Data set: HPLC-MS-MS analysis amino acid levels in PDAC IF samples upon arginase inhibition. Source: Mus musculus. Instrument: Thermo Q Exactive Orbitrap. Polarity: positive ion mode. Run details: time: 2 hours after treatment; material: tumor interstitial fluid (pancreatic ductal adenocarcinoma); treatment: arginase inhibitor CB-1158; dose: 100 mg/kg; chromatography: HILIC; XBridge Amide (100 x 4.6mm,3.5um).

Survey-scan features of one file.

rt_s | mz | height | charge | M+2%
528 | 256.1929 | 5.3e5 | - | -
528 | 375.1628 | 5.0e5 | - | -
528 | 189.1230 | 4.5e5 | - | -
528 | 362.0827 | 3.5e5 | - | -
528 | 194.1174 | 3.5e5 | - | -
528 | 173.0919 | 2.8e5 | - | -
528 | 115.0694 | 2.4e5 | - | -
528 | 176.1277 | 2.4e5 | - | -
528 | 470.2247 | 1.9e5 | - | -
528 | 75.0569 | 1.4e5 | - | -
528 | 175.0710 | 1.3e5 | - | -
528 | 227.0334 | 1.2e5 | - | -
528 | 101.0344 | 1.2e5 | - | -
528 | 252.1433 | 1.2e5 | - | -
528 | 262.2009 | 1.1e5 | - | -
528 | 386.1669 | 8.6e4 | - | -
529 | 473.1644 | 5.4e5 | - | -
529 | 336.0867 | 4.7e5 | - | -
529 | 261.1443 | 4.4e5 | - | -
529 | 486.2199 | 2.5e5 | - | -
529 | 160.1079 | 1.7e5 | - | -
529 | 133.0316 | 1.4e5 | - | -
529 | 195.1222 | 1.3e5 | - | -
529 | 365.1044 | 1.1e5 | - | -
529 | 201.1117 | 7.4e4 | - | -
530 | 213.1229 | 6.0e5 | 1 | -
530 | 117.0656 | 4.3e5 | - | -
530 | 147.0685 | 4.1e5 | - | -
530 | 119.0644 | 2.4e5 | - | -
530 | 146.2486 | 2.1e5 | - | -
530 | 147.0554 | 2.0e5 | - | -
530 | 147.9104 | 1.9e5 | - | -
530 | 60.0809 | 1.9e5 | - | -
530 | 104.1031 | 1.5e5 | - | -
530 | 245.0440 | 1.1e5 | - | -
530 | 473.1182 | 8.4e4 | - | -
532 | 144.0655 | 6.1e5 | - | -
532 | 205.1292 | 5.3e5 | - | -
532 | 88.0392 | 5.1e5 | - | -
532 | 207.0138 | 3.4e5 | - | -
